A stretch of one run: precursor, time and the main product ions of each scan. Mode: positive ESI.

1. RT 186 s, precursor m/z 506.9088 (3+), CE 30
mz:156.0769 int:597 / mz:171.0766 int:646 / mz:213.0984 int:482 / mz:254.1136 int:506 / mz:272.1240 int:432 / mz:337.6498 int:752 /
mz:382.1695 int:534 / mz:485.2723 int:682 / mz:610.2955 int:519 / mz:674.2916 int:999

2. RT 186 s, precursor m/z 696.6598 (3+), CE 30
mz:155.0815 int:564 / mz:159.0762 int:562 / mz:170.0451 int:428 / mz:187.0716 int:901 / mz:205.0820 int:999 / mz:268.1292 int:830 /
mz:373.1712 int:560 / mz:543.2407 int:517 / mz:640.2952 int:653 / mz:1181.5588 int:372

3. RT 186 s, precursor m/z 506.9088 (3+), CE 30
mz:156.0768 int:493 / mz:171.0765 int:612 / mz:213.0984 int:497 / mz:272.1239 int:418 / mz:337.6499 int:714 / mz:382.1700 int:491 /
mz:400.1805 int:407 / mz:485.2721 int:633 / mz:610.2944 int:465 / mz:674.2930 int:999

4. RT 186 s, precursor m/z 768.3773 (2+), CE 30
mz:189.0872 int:382 / mz:286.1396 int:999 / mz:553.2617 int:764 / mz:588.2736 int:251 / mz:926.4697 int:289 / mz:983.4902 int:915 /
mz:984.4936 int:332 / mz:1222.6184 int:258 / mz:1250.6141 int:592 / mz:1251.6107 int:278

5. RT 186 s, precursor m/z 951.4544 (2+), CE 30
mz:187.1077 int:333 / mz:357.1773 int:237 / mz:454.2297 int:999 / mz:721.3517 int:445 / mz:778.3731 int:314 / mz:1025.4652 int:288 /
mz:1124.5364 int:220 / mz:1181.5560 int:373 / mz:1448.6781 int:518 / mz:1449.6761 int:269

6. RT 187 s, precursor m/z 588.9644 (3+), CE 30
mz:177.1024 int:891 / mz:382.7053 int:211 / mz:667.3524 int:807 / mz:668.3558 int:269 / mz:724.3723 int:174 / mz:780.8975 int:902 /
mz:781.3968 int:999 / mz:781.8961 int:536 / mz:797.3860 int:241 / mz:821.4241 int:198

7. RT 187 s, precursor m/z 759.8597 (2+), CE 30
mz:156.0766 int:339 / mz:171.0762 int:364 / mz:213.0981 int:350 / mz:272.1235 int:409 / mz:485.2715 int:430 / mz:593.7796 int:856 /
mz:594.2798 int:379 / mz:610.2939 int:389 / mz:674.2931 int:999 / mz:844.3976 int:300

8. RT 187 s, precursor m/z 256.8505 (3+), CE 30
mz:81.0699 int:206 / mz:102.0913 int:647 / mz:123.1168 int:742 / mz:143.0941 int:525 / mz:193.1384 int:999 / mz:193.6402 int:185 /
mz:202.1075 int:592 / mz:234.1777 int:239 / mz:302.1964 int:574 / mz:345.2382 int:310

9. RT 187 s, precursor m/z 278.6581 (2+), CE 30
mz:70.0651 int:821 / mz:72.0808 int:710 / mz:84.0444 int:194 / mz:86.0964 int:250 / mz:129.1022 int:999 / mz:130.0500 int:154 /
mz:155.0816 int:171 / mz:157.0969 int:185 / mz:215.1392 int:358 / mz:244.1293 int:407

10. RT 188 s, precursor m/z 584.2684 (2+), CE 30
mz:143.0817 int:48 / mz:143.1180 int:38 / mz:155.0814 int:30 / mz:171.0764 int:219 / mz:242.1135 int:118 / mz:244.1288 int:107 /
mz:301.1118 int:67 / mz:339.1657 int:34 / mz:414.1583 int:999 / mz:415.1692 int:43

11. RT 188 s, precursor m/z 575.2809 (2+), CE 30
mz:143.1180 int:476 / mz:171.0764 int:586 / mz:226.1186 int:431 / mz:284.1240 int:386 / mz:285.1566 int:376 / mz:301.1506 int:587 /
mz:396.1872 int:494 / mz:471.2198 int:945 / mz:509.2342 int:999 / mz:679.3065 int:559

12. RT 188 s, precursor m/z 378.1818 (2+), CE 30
mz:86.0601 int:386 / mz:86.0965 int:508 / mz:102.0550 int:209 / mz:130.0499 int:192 / mz:143.1179 int:999 / mz:148.0604 int:263 /
mz:171.0764 int:417 / mz:268.1291 int:160 / mz:318.1299 int:291 / mz:415.1825 int:414

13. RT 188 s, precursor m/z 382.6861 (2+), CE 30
mz:84.0807 int:174 / mz:129.1022 int:164 / mz:147.1128 int:171 / mz:167.0814 int:440 / mz:195.0763 int:283 / mz:196.0603 int:296 /
mz:217.1334 int:229 / mz:244.1654 int:999 / mz:259.0747 int:179 / mz:488.2865 int:175

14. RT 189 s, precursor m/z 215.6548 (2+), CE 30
mz:70.0651 int:202 / mz:72.0808 int:154 / mz:84.0808 int:150 / mz:86.0964 int:999 / mz:87.0997 int:43 / mz:129.1022 int:319 /
mz:130.0863 int:171 / mz:143.1178 int:475 / mz:147.1128 int:390 / mz:260.1967 int:112

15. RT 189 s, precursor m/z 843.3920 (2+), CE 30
mz:169.0970 int:161 / mz:244.1291 int:518 / mz:268.1290 int:297 / mz:414.1982 int:494 / mz:511.2511 int:999 / mz:681.3188 int:212 /
mz:778.3725 int:458 / mz:835.3944 int:285 / mz:908.4121 int:160 / mz:1175.5321 int:193

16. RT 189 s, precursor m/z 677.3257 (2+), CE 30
mz:146.0600 int:155 / mz:188.0706 int:999 / mz:205.0973 int:290 / mz:301.1497 int:66 / mz:471.2203 int:317 / mz:509.2337 int:110 /
mz:679.3361 int:64 / mz:809.3793 int:150 / mz:979.4464 int:170 / mz:980.4445 int:60

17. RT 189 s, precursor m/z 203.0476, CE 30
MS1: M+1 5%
mz:156.0387 int:196 / mz:157.0421 int:999 / mz:203.0475 int:68

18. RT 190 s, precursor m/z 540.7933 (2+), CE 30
mz:129.1022 int:520 / mz:157.0972 int:300 / mz:171.0764 int:146 / mz:363.2009 int:221 / mz:425.2147 int:176 / mz:442.2409 int:251 /
mz:725.3944 int:999 / mz:726.3975 int:282 / mz:853.4536 int:282 / mz:924.4904 int:262

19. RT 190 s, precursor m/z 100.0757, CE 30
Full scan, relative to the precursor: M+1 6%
mz:100.0397 int:9 / mz:100.0756 int:999

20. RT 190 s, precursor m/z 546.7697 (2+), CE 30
mz:143.1178 int:323 / mz:147.0766 int:205 / mz:171.0763 int:331 / mz:244.1291 int:999 / mz:301.1501 int:177 / mz:339.1660 int:178 /
mz:414.1978 int:890 / mz:481.2376 int:198 / mz:509.2349 int:500 / mz:679.3054 int:256

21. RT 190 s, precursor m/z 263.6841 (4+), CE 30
mz:123.1168 int:999 / mz:143.0941 int:594 / mz:157.1336 int:222 / mz:184.1329 int:153 / mz:193.1384 int:836 / mz:193.6399 int:182 /
mz:202.1073 int:843 / mz:245.1479 int:194 / mz:302.1963 int:559 / mz:345.2382 int:230

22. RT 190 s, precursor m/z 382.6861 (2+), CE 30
mz:84.0807 int:193 / mz:102.0549 int:171 / mz:129.1022 int:202 / mz:147.1127 int:186 / mz:167.0815 int:495 / mz:195.0764 int:313 /
mz:196.0603 int:241 / mz:217.1338 int:262 / mz:244.1655 int:999 / mz:245.1700 int:394

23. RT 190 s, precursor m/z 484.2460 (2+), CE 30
mz:171.0762 int:248 / mz:187.1076 int:999 / mz:188.1024 int:119 / mz:242.1132 int:352 / mz:244.1294 int:137 / mz:327.2038 int:105 /
mz:357.1769 int:743 / mz:358.1790 int:99 / mz:370.1705 int:172 / mz:455.2621 int:115

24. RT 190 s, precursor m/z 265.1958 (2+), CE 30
mz:62.0601 int:174 / mz:86.0964 int:314 / mz:102.0913 int:999 / mz:123.1168 int:519 / mz:146.1175 int:438 / mz:215.1515 int:120 /
mz:265.1958 int:609 / mz:302.1963 int:223 / mz:346.2224 int:707 / mz:468.3315 int:148

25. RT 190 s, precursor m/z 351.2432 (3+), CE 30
mz:123.1169 int:473 / mz:184.1694 int:195 / mz:193.1384 int:999 / mz:193.6401 int:183 / mz:202.1074 int:463 / mz:284.1854 int:177 /
mz:284.6833 int:224 / mz:302.1964 int:296 / mz:334.7274 int:305 / mz:585.3746 int:266

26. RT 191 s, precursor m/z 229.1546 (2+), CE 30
mz:70.0651 int:144 / mz:72.0808 int:37 / mz:86.0964 int:607 / mz:116.0706 int:999 / mz:183.1134 int:22 / mz:229.1547 int:166

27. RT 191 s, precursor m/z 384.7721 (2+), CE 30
mz:86.0964 int:60 / mz:102.0913 int:999 / mz:123.1168 int:166 / mz:202.1073 int:94 / mz:234.1773 int:53 / mz:284.1854 int:75 /
mz:314.6517 int:56 / mz:384.7722 int:160 / mz:585.3744 int:357 / mz:586.3776 int:138

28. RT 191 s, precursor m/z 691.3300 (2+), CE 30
mz:171.0764 int:562 / mz:189.0866 int:302 / mz:272.1233 int:426 / mz:286.1395 int:360 / mz:462.2025 int:327 / mz:485.2751 int:409 /
mz:513.2666 int:343 / mz:525.2510 int:538 / mz:537.2336 int:999 / mz:553.2631 int:290

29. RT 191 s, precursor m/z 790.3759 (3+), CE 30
mz:169.0972 int:269 / mz:169.1339 int:375 / mz:171.0765 int:416 / mz:226.1189 int:574 / mz:242.1143 int:281 / mz:244.1291 int:999 /
mz:301.1507 int:665 / mz:323.2076 int:303 / mz:898.3995 int:330 / mz:1236.5626 int:328

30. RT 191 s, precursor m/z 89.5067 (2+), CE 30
mz:42.0338 int:113 / mz:44.0495 int:999 / mz:68.9935 int:47 / mz:72.0807 int:59 / mz:77.9988 int:741 / mz:87.0040 int:799 /
mz:89.5066 int:147 / mz:98.5121 int:125 / mz:113.9638 int:229 / mz:131.9743 int:65

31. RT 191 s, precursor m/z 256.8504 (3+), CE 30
mz:81.0699 int:146 / mz:102.0913 int:999 / mz:123.1168 int:611 / mz:164.6093 int:90 / mz:193.1384 int:761 / mz:193.6402 int:148 /
mz:202.1073 int:277 / mz:302.1960 int:519 / mz:324.2173 int:75 / mz:345.2382 int:242

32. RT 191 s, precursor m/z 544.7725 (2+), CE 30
mz:120.0807 int:640 / mz:143.0815 int:564 / mz:171.0763 int:999 / mz:177.1022 int:942 / mz:260.1239 int:512 / mz:442.7271 int:929 /
mz:528.3156 int:484 / mz:643.3406 int:716 / mz:714.3771 int:494 / mz:771.3990 int:825

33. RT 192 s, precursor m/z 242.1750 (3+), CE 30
mz:81.0698 int:325 / mz:102.0913 int:918 / mz:123.1168 int:999 / mz:140.1433 int:277 / mz:171.1253 int:721 / mz:193.1384 int:443 /
mz:202.1075 int:508 / mz:258.1699 int:638 / mz:302.1956 int:377 / mz:345.2384 int:201

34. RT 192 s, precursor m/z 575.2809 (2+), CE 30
mz:143.1177 int:396 / mz:171.0766 int:582 / mz:226.1197 int:365 / mz:284.1251 int:401 / mz:301.1503 int:497 / mz:314.1715 int:693 /
mz:471.2215 int:536 / mz:472.2051 int:628 / mz:509.2342 int:999 / mz:679.3080 int:607

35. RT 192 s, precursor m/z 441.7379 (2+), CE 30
mz:101.0709 int:413 / mz:127.0865 int:343 / mz:155.0814 int:458 / mz:171.0763 int:190 / mz:187.1076 int:999 / mz:242.1134 int:459 /
mz:244.1292 int:426 / mz:313.1866 int:256 / mz:341.1816 int:216 / mz:398.2029 int:109

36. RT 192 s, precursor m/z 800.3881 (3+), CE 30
mz:183.1492 int:244 / mz:217.1183 int:999 / mz:256.1292 int:450 / mz:274.1397 int:266 / mz:341.2196 int:135 / mz:442.2307 int:145 /
mz:564.2791 int:165 / mz:800.3876 int:163 / mz:989.5034 int:129 / mz:1194.5392 int:135

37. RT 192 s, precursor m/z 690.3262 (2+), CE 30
mz:155.0816 int:199 / mz:189.0872 int:655 / mz:286.1399 int:999 / mz:456.2094 int:270 / mz:550.2629 int:251 / mz:553.2617 int:858 /
mz:554.2643 int:202 / mz:610.2837 int:315 / mz:778.3751 int:198 / mz:835.3942 int:358

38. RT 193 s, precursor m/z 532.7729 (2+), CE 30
mz:127.0865 int:489 / mz:129.1022 int:793 / mz:155.0815 int:779 / mz:171.0765 int:402 / mz:226.1186 int:414 / mz:244.1292 int:920 /
mz:301.1505 int:569 / mz:509.2347 int:711 / mz:608.3018 int:348 / mz:665.3250 int:999

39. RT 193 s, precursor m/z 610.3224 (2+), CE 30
mz:127.0866 int:771 / mz:155.0814 int:704 / mz:171.0765 int:367 / mz:183.1492 int:432 / mz:286.1759 int:410 / mz:353.2184 int:424 /
mz:456.2459 int:443 / mz:610.3204 int:625 / mz:612.3102 int:486 / mz:669.3315 int:999

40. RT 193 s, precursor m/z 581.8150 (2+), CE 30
mz:143.1178 int:248 / mz:171.0763 int:270 / mz:183.1491 int:341 / mz:353.2184 int:213 / mz:411.7270 int:321 / mz:496.7613 int:232 /
mz:555.2883 int:376 / mz:612.3098 int:999 / mz:879.4682 int:244 / mz:992.5167 int:246

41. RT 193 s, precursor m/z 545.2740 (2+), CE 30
mz:120.0807 int:633 / mz:143.0813 int:449 / mz:171.0764 int:858 / mz:177.1022 int:920 / mz:442.7271 int:999 / mz:443.2281 int:508 /
mz:528.3134 int:432 / mz:643.3411 int:556 / mz:714.3792 int:458 / mz:771.3984 int:893

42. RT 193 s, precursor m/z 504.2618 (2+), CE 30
mz:127.0865 int:253 / mz:129.1022 int:362 / mz:155.0814 int:422 / mz:171.0763 int:179 / mz:187.1076 int:999 / mz:244.1290 int:455 /
mz:438.2437 int:123 / mz:509.2349 int:313 / mz:608.3049 int:148 / mz:665.3263 int:183

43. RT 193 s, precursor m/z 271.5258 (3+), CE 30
mz:102.0913 int:999 / mz:123.1168 int:742 / mz:129.1023 int:380 / mz:146.1173 int:273 / mz:193.1383 int:513 / mz:202.1072 int:325 /
mz:215.1515 int:531 / mz:228.6623 int:403 / mz:302.1959 int:405 / mz:346.2219 int:356

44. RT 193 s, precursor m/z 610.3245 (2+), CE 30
mz:127.0866 int:338 / mz:155.0815 int:297 / mz:171.0764 int:323 / mz:183.1492 int:401 / mz:353.2185 int:324 / mz:440.2395 int:288 /
mz:610.3218 int:349 / mz:612.3099 int:557 / mz:669.3314 int:999 / mz:670.3344 int:238

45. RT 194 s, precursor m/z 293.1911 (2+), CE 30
mz:86.0963 int:111 / mz:102.0913 int:653 / mz:123.1167 int:460 / mz:145.0494 int:104 / mz:193.1383 int:999 / mz:193.6400 int:191 /
mz:202.1072 int:658 / mz:293.1908 int:155 / mz:302.1960 int:267 / mz:402.2121 int:167

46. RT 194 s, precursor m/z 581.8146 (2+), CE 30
mz:143.1177 int:472 / mz:171.0765 int:561 / mz:183.1492 int:606 / mz:412.2287 int:390 / mz:497.2636 int:362 / mz:555.2880 int:430 /
mz:556.2912 int:340 / mz:612.3104 int:999 / mz:613.3132 int:992 / mz:993.5211 int:390

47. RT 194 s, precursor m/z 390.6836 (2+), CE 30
mz:129.1021 int:185 / mz:147.1128 int:175 / mz:167.0815 int:591 / mz:185.0921 int:305 / mz:217.1335 int:252 / mz:226.1547 int:163 /
mz:244.1655 int:999 / mz:244.6470 int:142 / mz:247.0746 int:208 / mz:275.0697 int:159

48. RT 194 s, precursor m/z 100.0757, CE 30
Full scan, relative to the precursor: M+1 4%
mz:100.0396 int:9 / mz:100.0756 int:999

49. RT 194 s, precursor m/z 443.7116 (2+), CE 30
mz:102.0548 int:499 / mz:120.0655 int:824 / mz:126.0550 int:415 / mz:171.0763 int:799 / mz:199.0714 int:426 / mz:216.0977 int:420 /
mz:217.0814 int:539 / mz:227.1024 int:677 / mz:324.1552 int:999 / mz:327.1622 int:405

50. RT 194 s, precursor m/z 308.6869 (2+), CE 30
mz:86.0600 int:113 / mz:86.0964 int:873 / mz:128.0705 int:288 / mz:143.1178 int:999 / mz:145.0973 int:186 / mz:163.1076 int:150 /
mz:171.0763 int:573 / mz:171.1123 int:86 / mz:284.1601 int:185 / mz:446.2614 int:162

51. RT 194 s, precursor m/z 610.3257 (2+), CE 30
mz:127.0867 int:311 / mz:171.0763 int:397 / mz:183.1491 int:360 / mz:207.0798 int:268 / mz:235.0747 int:822 / mz:353.2186 int:307 /
mz:525.2733 int:293 / mz:610.3276 int:261 / mz:612.3090 int:603 / mz:669.3314 int:999

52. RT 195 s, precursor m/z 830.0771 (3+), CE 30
mz:496.7616 int:279 / mz:555.2881 int:217 / mz:612.3103 int:446 / mz:992.5158 int:999 / mz:993.5186 int:515 / mz:1162.6205 int:486 /
mz:1163.6230 int:296 / mz:1167.0741 int:206 / mz:1167.5710 int:282 / mz:1277.6482 int:245

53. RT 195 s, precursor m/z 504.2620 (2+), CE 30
mz:127.0866 int:297 / mz:129.1023 int:415 / mz:155.0816 int:410 / mz:171.0764 int:264 / mz:187.1077 int:999 / mz:188.1113 int:270 /
mz:244.1292 int:739 / mz:245.1322 int:300 / mz:509.2356 int:222 / mz:510.2381 int:225

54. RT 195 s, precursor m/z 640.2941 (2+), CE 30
mz:171.0764 int:489 / mz:268.1294 int:203 / mz:318.1295 int:478 / mz:339.1649 int:157 / mz:396.1852 int:196 / mz:415.1821 int:999 /
mz:481.2774 int:284 / mz:509.2738 int:219 / mz:585.2513 int:619 / mz:679.3400 int:159

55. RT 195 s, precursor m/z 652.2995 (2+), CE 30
mz:143.0815 int:411 / mz:147.0764 int:673 / mz:171.0764 int:856 / mz:214.1187 int:202 / mz:242.1135 int:999 / mz:285.1555 int:284 /
mz:313.1505 int:430 / mz:388.1826 int:819 / mz:898.4069 int:258 / mz:916.4141 int:331

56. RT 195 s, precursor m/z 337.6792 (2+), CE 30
mz:72.0808 int:617 / mz:130.0498 int:115 / mz:143.1178 int:916 / mz:147.0763 int:268 / mz:171.1125 int:149 / mz:227.1025 int:130 /
mz:233.1283 int:229 / mz:244.1290 int:999 / mz:245.1320 int:79 / mz:261.1232 int:130

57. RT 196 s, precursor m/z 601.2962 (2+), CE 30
mz:141.0658 int:232 / mz:143.0814 int:243 / mz:159.0763 int:328 / mz:171.0763 int:387 / mz:285.1194 int:591 / mz:414.2345 int:999 /
mz:508.2638 int:239 / mz:618.3245 int:724 / mz:731.4075 int:226 / mz:902.4710 int:277

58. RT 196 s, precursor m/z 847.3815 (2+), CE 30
mz:155.0815 int:304 / mz:300.1188 int:249 / mz:397.1721 int:313 / mz:462.1827 int:352 / mz:559.2358 int:999 / mz:560.2386 int:240 /
mz:616.2573 int:246 / mz:628.2931 int:360 / mz:1134.5250 int:409 / mz:1135.5266 int:252

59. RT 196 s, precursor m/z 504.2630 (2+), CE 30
mz:129.1022 int:29 / mz:147.0762 int:138 / mz:155.0814 int:40 / mz:187.1075 int:83 / mz:227.1020 int:43 / mz:233.1282 int:111 /
mz:244.1289 int:999 / mz:261.1228 int:55 / mz:407.1924 int:40 / mz:509.2351 int:27

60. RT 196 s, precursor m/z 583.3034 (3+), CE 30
mz:171.0763 int:254 / mz:183.1491 int:324 / mz:442.2400 int:214 / mz:555.2878 int:497 / mz:612.3102 int:999 / mz:613.3134 int:300 /
mz:725.3941 int:204 / mz:822.4487 int:174 / mz:879.4691 int:179 / mz:992.5157 int:167

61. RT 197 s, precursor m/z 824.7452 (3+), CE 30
mz:496.7607 int:256 / mz:555.2876 int:173 / mz:612.3099 int:404 / mz:992.5167 int:999 / mz:993.5185 int:499 / mz:1159.0768 int:226 /
mz:1159.5756 int:230 / mz:1162.6229 int:428 / mz:1163.6206 int:291 / mz:1277.6376 int:206

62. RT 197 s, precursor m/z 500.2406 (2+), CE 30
mz:127.0866 int:396 / mz:145.0606 int:149 / mz:155.0814 int:583 / mz:169.1331 int:137 / mz:187.1077 int:999 / mz:226.1551 int:99 /
mz:244.1293 int:543 / mz:254.1497 int:138 / mz:311.1710 int:104 / mz:497.2742 int:131

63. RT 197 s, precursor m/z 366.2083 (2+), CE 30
mz:86.0601 int:59 / mz:86.0964 int:999 / mz:120.0807 int:191 / mz:226.1542 int:49 / mz:244.1655 int:162 / mz:301.1867 int:70 /
mz:414.2346 int:458 / mz:415.2381 int:86 / mz:618.3246 int:246 / mz:619.3260 int:62

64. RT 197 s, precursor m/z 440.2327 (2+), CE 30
mz:127.0865 int:585 / mz:155.0814 int:999 / mz:173.0919 int:235 / mz:183.1492 int:615 / mz:187.1077 int:915 / mz:256.1290 int:277 /
mz:268.1291 int:193 / mz:325.1881 int:170 / mz:357.1769 int:280 / mz:454.2288 int:230

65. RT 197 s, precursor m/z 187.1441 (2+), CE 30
mz:69.0699 int:67 / mz:84.0808 int:499 / mz:86.0964 int:999 / mz:101.1072 int:46 / mz:129.1022 int:334 / mz:144.0805 int:64 /
mz:146.0600 int:382 / mz:147.1128 int:115 / mz:243.1701 int:113 / mz:260.1967 int:215

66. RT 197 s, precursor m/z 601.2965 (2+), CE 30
mz:143.0816 int:290 / mz:159.0764 int:309 / mz:171.0762 int:371 / mz:285.1197 int:341 / mz:286.1014 int:241 / mz:414.2346 int:999 /
mz:508.7588 int:252 / mz:618.3242 int:639 / mz:731.4083 int:269 / mz:903.4570 int:271

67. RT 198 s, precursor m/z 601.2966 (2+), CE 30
mz:143.0815 int:320 / mz:159.0763 int:358 / mz:171.0763 int:420 / mz:285.1194 int:273 / mz:286.1025 int:310 / mz:414.2348 int:999 /
mz:508.7568 int:362 / mz:618.3242 int:689 / mz:731.4093 int:269 / mz:903.4603 int:339

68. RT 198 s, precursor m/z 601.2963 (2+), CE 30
mz:143.0815 int:287 / mz:159.0764 int:351 / mz:171.0764 int:409 / mz:286.1027 int:330 / mz:414.2350 int:999 / mz:508.7567 int:444 /
mz:618.3245 int:642 / mz:731.4090 int:300 / mz:846.4361 int:271 / mz:903.4581 int:388

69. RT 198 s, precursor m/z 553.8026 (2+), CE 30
mz:127.0866 int:619 / mz:143.1178 int:999 / mz:155.0814 int:779 / mz:169.1334 int:167 / mz:187.1076 int:605 / mz:244.1295 int:429 /
mz:835.4805 int:413 / mz:920.4938 int:241 / mz:936.4896 int:661 / mz:937.4874 int:223

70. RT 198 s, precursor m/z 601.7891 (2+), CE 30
mz:143.0815 int:311 / mz:159.0764 int:310 / mz:171.0764 int:375 / mz:286.1031 int:356 / mz:414.2346 int:999 / mz:508.7563 int:444 /
mz:618.3248 int:620 / mz:731.4089 int:287 / mz:846.4364 int:276 / mz:903.4578 int:388

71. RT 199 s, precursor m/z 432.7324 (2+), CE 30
mz:101.0709 int:315 / mz:127.0866 int:369 / mz:155.0813 int:710 / mz:169.1333 int:415 / mz:226.1188 int:219 / mz:226.1551 int:225 /
mz:254.1499 int:209 / mz:576.2782 int:592 / mz:593.3041 int:999 / mz:594.3063 int:289

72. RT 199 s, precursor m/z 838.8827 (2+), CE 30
mz:155.0815 int:334 / mz:268.1295 int:225 / mz:300.1191 int:238 / mz:397.1718 int:341 / mz:462.1834 int:346 / mz:559.2358 int:999 /
mz:569.2357 int:196 / mz:1054.5295 int:236 / mz:1061.5105 int:247 / mz:1118.5298 int:498

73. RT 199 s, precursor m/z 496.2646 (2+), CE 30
mz:127.0866 int:345 / mz:129.1022 int:398 / mz:155.0814 int:514 / mz:171.0764 int:189 / mz:187.1077 int:999 / mz:244.1292 int:488 /
mz:255.1449 int:148 / mz:493.2404 int:321 / mz:592.3094 int:168 / mz:649.3292 int:170

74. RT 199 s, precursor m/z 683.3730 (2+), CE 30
mz:169.1334 int:86 / mz:171.0763 int:119 / mz:197.1283 int:90 / mz:268.1292 int:53 / mz:339.2024 int:285 / mz:343.1973 int:248 /
mz:367.1971 int:326 / mz:424.2185 int:142 / mz:497.2719 int:52 / mz:513.2662 int:999

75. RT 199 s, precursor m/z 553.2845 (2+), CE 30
mz:127.0865 int:575 / mz:143.1176 int:683 / mz:155.0814 int:999 / mz:169.1337 int:557 / mz:187.1075 int:448 / mz:244.1293 int:520 /
mz:272.1602 int:441 / mz:396.1877 int:366 / mz:706.3527 int:434 / mz:936.4879 int:526

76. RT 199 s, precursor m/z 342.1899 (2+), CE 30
mz:75.0553 int:125 / mz:86.0964 int:401 / mz:90.0549 int:411 / mz:143.1178 int:999 / mz:147.0763 int:427 / mz:169.1335 int:370 /
mz:171.0764 int:298 / mz:197.1285 int:163 / mz:268.1288 int:129 / mz:339.2024 int:336

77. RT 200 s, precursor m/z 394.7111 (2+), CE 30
mz:84.0444 int:305 / mz:86.0964 int:999 / mz:102.0549 int:438 / mz:110.0713 int:185 / mz:132.1019 int:525 / mz:243.1339 int:202 /
mz:399.2346 int:266 / mz:500.2826 int:299 / mz:528.2776 int:443 / mz:629.3251 int:362

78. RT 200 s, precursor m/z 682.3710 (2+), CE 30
mz:171.0764 int:638 / mz:270.1446 int:388 / mz:339.2029 int:261 / mz:343.1974 int:238 / mz:367.1974 int:316 / mz:513.2665 int:999 /
mz:725.3936 int:789 / mz:853.4520 int:669 / mz:924.4887 int:816 / mz:925.4919 int:285

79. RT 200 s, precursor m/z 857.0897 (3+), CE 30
mz:183.1493 int:133 / mz:217.1183 int:999 / mz:256.1292 int:303 / mz:274.1398 int:276 / mz:442.2291 int:168 / mz:499.2523 int:107 /
mz:564.2777 int:129 / mz:621.2982 int:130 / mz:1159.6133 int:116 / mz:1194.5410 int:139

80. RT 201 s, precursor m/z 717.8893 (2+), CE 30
mz:171.0763 int:514 / mz:242.1496 int:245 / mz:270.1447 int:435 / mz:725.3942 int:889 / mz:726.3956 int:238 / mz:853.4524 int:878 /
mz:854.4537 int:275 / mz:924.4893 int:999 / mz:925.4909 int:356 / mz:1193.6274 int:336

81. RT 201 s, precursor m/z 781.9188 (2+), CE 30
mz:171.0764 int:150 / mz:257.1246 int:205 / mz:270.1447 int:125 / mz:342.2143 int:252 / mz:597.3154 int:111 / mz:725.3936 int:320 /
mz:853.4509 int:273 / mz:924.4880 int:371 / mz:1193.6263 int:999 / mz:1194.6268 int:426

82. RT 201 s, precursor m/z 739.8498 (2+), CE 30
mz:171.0761 int:52 / mz:189.0870 int:999 / mz:190.0908 int:57 / mz:268.1295 int:66 / mz:387.2030 int:60 / mz:603.2766 int:69 /
mz:748.3615 int:85 / mz:858.4097 int:52 / mz:876.4205 int:119 / mz:1290.6145 int:69

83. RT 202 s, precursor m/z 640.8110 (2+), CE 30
mz:155.0814 int:499 / mz:171.0768 int:117 / mz:183.1491 int:115 / mz:229.1545 int:999 / mz:268.1290 int:96 / mz:286.1766 int:203 /
mz:342.1661 int:182 / mz:343.1692 int:200 / mz:397.1696 int:141 / mz:415.1812 int:104

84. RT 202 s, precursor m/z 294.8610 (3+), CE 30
mz:102.0913 int:818 / mz:123.1168 int:999 / mz:136.0757 int:502 / mz:143.0941 int:502 / mz:193.1385 int:668 / mz:193.6401 int:181 /
mz:202.1074 int:722 / mz:216.1230 int:517 / mz:302.1964 int:497 / mz:345.2383 int:230

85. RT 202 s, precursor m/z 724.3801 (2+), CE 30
mz:343.1616 int:106 / mz:411.7275 int:105 / mz:428.2567 int:90 / mz:496.7617 int:211 / mz:555.2883 int:120 / mz:612.3097 int:260 /
mz:822.4477 int:98 / mz:879.4680 int:88 / mz:992.5157 int:999 / mz:993.5180 int:376

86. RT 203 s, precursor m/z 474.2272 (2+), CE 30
mz:120.0807 int:172 / mz:171.0764 int:149 / mz:177.1021 int:194 / mz:188.1031 int:73 / mz:189.0870 int:999 / mz:190.0899 int:58 /
mz:254.1133 int:58 / mz:272.1240 int:93 / mz:284.1605 int:62 / mz:527.2826 int:76

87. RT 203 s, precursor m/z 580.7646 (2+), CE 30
mz:127.0864 int:426 / mz:155.0816 int:846 / mz:171.0768 int:643 / mz:177.1022 int:859 / mz:226.1189 int:492 / mz:244.1293 int:999 /
mz:258.1085 int:692 / mz:286.1026 int:403 / mz:301.1504 int:771 / mz:713.3103 int:431

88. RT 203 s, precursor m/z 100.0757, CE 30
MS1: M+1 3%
mz:100.0396 int:7 / mz:100.0757 int:999

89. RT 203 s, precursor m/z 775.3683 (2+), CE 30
mz:171.0765 int:289 / mz:260.1241 int:999 / mz:261.1265 int:72 / mz:268.1291 int:62 / mz:674.3171 int:93 / mz:748.3586 int:67 /
mz:858.4092 int:56 / mz:876.4205 int:100 / mz:1162.5468 int:56 / mz:1290.6119 int:88

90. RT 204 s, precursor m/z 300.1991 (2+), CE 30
mz:102.0913 int:737 / mz:123.1168 int:490 / mz:159.0652 int:106 / mz:193.1383 int:999 / mz:193.6400 int:221 / mz:202.1074 int:296 /
mz:216.1230 int:401 / mz:300.1989 int:152 / mz:302.1965 int:226 / mz:416.2274 int:177

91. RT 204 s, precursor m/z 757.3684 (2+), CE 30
mz:155.0813 int:186 / mz:215.1389 int:212 / mz:229.1545 int:999 / mz:268.1292 int:199 / mz:399.2238 int:408 / mz:496.2767 int:774 /
mz:553.2980 int:181 / mz:718.3483 int:194 / mz:793.3451 int:197 / mz:1018.4604 int:296

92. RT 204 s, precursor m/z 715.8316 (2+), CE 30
mz:171.0764 int:330 / mz:188.1027 int:95 / mz:256.1649 int:46 / mz:260.1241 int:999 / mz:261.1269 int:79 / mz:284.1598 int:49 /
mz:318.1446 int:62 / mz:455.2631 int:51 / mz:483.2570 int:63 / mz:577.2614 int:87

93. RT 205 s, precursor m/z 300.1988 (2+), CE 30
mz:86.0964 int:134 / mz:102.0913 int:394 / mz:120.0444 int:102 / mz:123.1168 int:279 / mz:138.0549 int:85 / mz:193.1383 int:999 /
mz:193.6400 int:177 / mz:202.1073 int:246 / mz:216.1229 int:148 / mz:302.1961 int:102

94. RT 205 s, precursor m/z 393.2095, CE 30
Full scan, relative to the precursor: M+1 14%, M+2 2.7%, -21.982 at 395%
mz:70.0651 int:14 / mz:72.0807 int:6 / mz:86.0964 int:20 / mz:120.0808 int:12 / mz:393.2092 int:999

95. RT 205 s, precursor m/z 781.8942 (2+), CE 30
mz:241.1184 int:68 / mz:286.1394 int:86 / mz:458.1875 int:92 / mz:496.7619 int:121 / mz:555.2892 int:78 / mz:612.3097 int:184 /
mz:879.4681 int:75 / mz:992.5157 int:999 / mz:993.5192 int:359 / mz:1277.6497 int:92

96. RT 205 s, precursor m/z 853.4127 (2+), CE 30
mz:171.0765 int:636 / mz:242.1134 int:999 / mz:313.1870 int:437 / mz:341.1822 int:376 / mz:416.2138 int:554 / mz:748.3635 int:195 /
mz:830.4073 int:177 / mz:876.4213 int:305 / mz:1290.6111 int:412 / mz:1291.6118 int:206

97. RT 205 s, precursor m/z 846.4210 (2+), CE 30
mz:155.0814 int:610 / mz:215.1390 int:999 / mz:272.1603 int:640 / mz:985.4355 int:409 / mz:1125.5284 int:308 / mz:1153.5221 int:306 /
mz:1210.5449 int:596 / mz:1392.6874 int:553 / mz:1420.6815 int:307 / mz:1477.7057 int:354

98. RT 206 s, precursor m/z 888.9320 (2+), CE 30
mz:171.0764 int:621 / mz:242.1135 int:999 / mz:260.1240 int:226 / mz:313.1871 int:490 / mz:341.1819 int:390 / mz:487.2507 int:494 /
mz:819.4003 int:193 / mz:876.4198 int:335 / mz:1290.6128 int:456 / mz:1291.6162 int:334

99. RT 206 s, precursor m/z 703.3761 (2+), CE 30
mz:171.0765 int:790 / mz:187.1077 int:484 / mz:244.1291 int:334 / mz:618.3228 int:333 / mz:837.4579 int:408 / mz:952.4848 int:999 /
mz:953.4854 int:337 / mz:1049.5380 int:274 / mz:1122.5880 int:285 / mz:1235.6337 int:224

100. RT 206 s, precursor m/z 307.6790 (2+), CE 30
mz:70.0652 int:71 / mz:72.0808 int:439 / mz:86.0600 int:855 / mz:86.0964 int:339 / mz:129.1022 int:652 / mz:157.0971 int:181 /
mz:189.0870 int:999 / mz:197.1647 int:67 / mz:225.1596 int:70 / mz:313.1857 int:60

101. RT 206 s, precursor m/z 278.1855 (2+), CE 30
mz:70.0651 int:88 / mz:86.0964 int:83 / mz:123.1168 int:278 / mz:140.1433 int:127 / mz:159.0648 int:69 / mz:171.1253 int:999 /
mz:171.6270 int:204 / mz:202.1071 int:229 / mz:216.1230 int:162 / mz:258.1698 int:204

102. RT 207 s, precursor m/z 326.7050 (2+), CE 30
mz:70.0651 int:630 / mz:72.0808 int:538 / mz:86.0964 int:467 / mz:147.0763 int:286 / mz:169.1334 int:220 / mz:185.1647 int:404 /
mz:197.1283 int:150 / mz:213.1596 int:147 / mz:227.1024 int:146 / mz:244.1290 int:999

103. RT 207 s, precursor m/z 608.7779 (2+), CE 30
mz:171.0764 int:325 / mz:177.1022 int:133 / mz:188.1031 int:158 / mz:189.0870 int:999 / mz:284.1606 int:103 / mz:371.1565 int:123 /
mz:460.2561 int:122 / mz:513.2304 int:87 / mz:541.2247 int:304 / mz:729.3051 int:151

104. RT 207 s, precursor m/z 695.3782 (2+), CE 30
mz:155.0815 int:272 / mz:171.0764 int:791 / mz:187.1076 int:503 / mz:244.1289 int:364 / mz:610.3249 int:266 / mz:821.4631 int:491 /
mz:936.4889 int:999 / mz:937.4920 int:363 / mz:1033.5421 int:257 / mz:1106.5953 int:273

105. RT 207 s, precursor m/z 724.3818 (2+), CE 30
mz:155.0813 int:171 / mz:171.0764 int:440 / mz:244.1301 int:161 / mz:343.1617 int:141 / mz:496.7618 int:133 / mz:528.2854 int:206 /
mz:612.3103 int:245 / mz:992.5153 int:999 / mz:993.5154 int:770 / mz:994.5139 int:232

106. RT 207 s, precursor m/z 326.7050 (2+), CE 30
mz:70.0651 int:904 / mz:72.0808 int:756 / mz:86.0964 int:597 / mz:147.0764 int:353 / mz:169.1334 int:312 / mz:185.1648 int:483 /
mz:186.1680 int:198 / mz:197.1282 int:193 / mz:244.1291 int:999 / mz:245.1321 int:510

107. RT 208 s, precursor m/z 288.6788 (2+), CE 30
mz:70.0651 int:506 / mz:86.0964 int:386 / mz:110.0712 int:634 / mz:116.0705 int:999 / mz:117.0741 int:43 / mz:160.6075 int:74 /
mz:178.1339 int:36 / mz:223.1552 int:319 / mz:251.1500 int:405 / mz:252.1525 int:48

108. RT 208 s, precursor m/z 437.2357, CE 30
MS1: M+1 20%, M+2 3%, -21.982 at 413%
mz:70.0651 int:12 / mz:86.0963 int:9 / mz:437.2352 int:999

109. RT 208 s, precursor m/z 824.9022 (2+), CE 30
mz:171.0764 int:594 / mz:189.1230 int:147 / mz:242.1134 int:596 / mz:268.1279 int:135 / mz:359.1926 int:999 / mz:748.3644 int:140 /
mz:773.3846 int:204 / mz:876.4229 int:195 / mz:1290.6129 int:214 / mz:1291.6139 int:121

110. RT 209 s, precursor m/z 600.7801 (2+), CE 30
mz:171.0764 int:347 / mz:173.0920 int:999 / mz:177.1022 int:123 / mz:188.1031 int:184 / mz:256.1656 int:107 / mz:284.1605 int:161 /
mz:371.1556 int:128 / mz:460.2560 int:123 / mz:541.2258 int:317 / mz:713.3096 int:119

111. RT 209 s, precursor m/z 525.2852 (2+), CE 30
mz:127.0866 int:424 / mz:143.1178 int:419 / mz:155.0815 int:515 / mz:171.1127 int:225 / mz:183.1490 int:235 / mz:187.1076 int:999 /
mz:244.1293 int:282 / mz:357.1768 int:414 / mz:454.2294 int:570 / mz:511.2495 int:311

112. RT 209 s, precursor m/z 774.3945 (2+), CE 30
mz:155.0815 int:605 / mz:215.1390 int:999 / mz:272.1610 int:535 / mz:841.3771 int:286 / mz:1009.4717 int:257 / mz:1066.4922 int:440 /
mz:1248.6343 int:570 / mz:1249.6335 int:292 / mz:1276.6276 int:310 / mz:1333.6492 int:380

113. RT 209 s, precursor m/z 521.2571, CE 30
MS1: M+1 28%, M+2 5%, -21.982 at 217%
mz:57.9180 int:49 / mz:70.0651 int:11 / mz:86.0964 int:8 / mz:120.0806 int:5 / mz:521.2559 int:999

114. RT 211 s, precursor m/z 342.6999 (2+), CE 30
mz:72.0808 int:115 / mz:86.0964 int:621 / mz:87.0553 int:97 / mz:133.0607 int:221 / mz:213.0868 int:409 / mz:215.1389 int:237 /
mz:230.1134 int:343 / mz:243.1338 int:999 / mz:244.1372 int:101 / mz:356.2176 int:217

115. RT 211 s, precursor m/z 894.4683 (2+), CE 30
mz:169.1336 int:132 / mz:254.1496 int:91 / mz:337.1869 int:142 / mz:422.2031 int:205 / mz:837.4575 int:236 / mz:952.4834 int:160 /
mz:1235.6382 int:999 / mz:1236.6393 int:474 / mz:1405.7460 int:188 / mz:1406.7383 int:102

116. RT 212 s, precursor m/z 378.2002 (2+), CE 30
mz:86.0964 int:999 / mz:115.0866 int:109 / mz:157.0608 int:175 / mz:167.0815 int:229 / mz:175.0714 int:129 / mz:184.1081 int:195 /
mz:203.0661 int:152 / mz:212.1029 int:739 / mz:229.1546 int:703 / mz:309.1448 int:122

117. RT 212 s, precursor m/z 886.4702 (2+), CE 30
mz:169.1335 int:158 / mz:254.1498 int:97 / mz:337.1863 int:140 / mz:422.2023 int:201 / mz:821.4626 int:249 / mz:936.4890 int:137 /
mz:1219.6429 int:999 / mz:1220.6431 int:458 / mz:1389.7513 int:206 / mz:1390.7476 int:96

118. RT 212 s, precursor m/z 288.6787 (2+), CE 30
mz:70.0651 int:627 / mz:86.0964 int:452 / mz:110.0712 int:635 / mz:116.0706 int:999 / mz:129.1024 int:61 / mz:130.0650 int:64 /
mz:160.6081 int:63 / mz:219.1121 int:56 / mz:223.1552 int:302 / mz:251.1502 int:424

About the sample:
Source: Lacticaseibacillus casei
Acquired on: Thermo Orbitrap Exploris 120
Sample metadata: dose: 1.5 mM; treatment: hydrogen peroxide oxidative stress; method: positive ion mode, reversed phase; genotype: evolved strain; medium: MRS; material: bacterial cells; time: 2 hours
Data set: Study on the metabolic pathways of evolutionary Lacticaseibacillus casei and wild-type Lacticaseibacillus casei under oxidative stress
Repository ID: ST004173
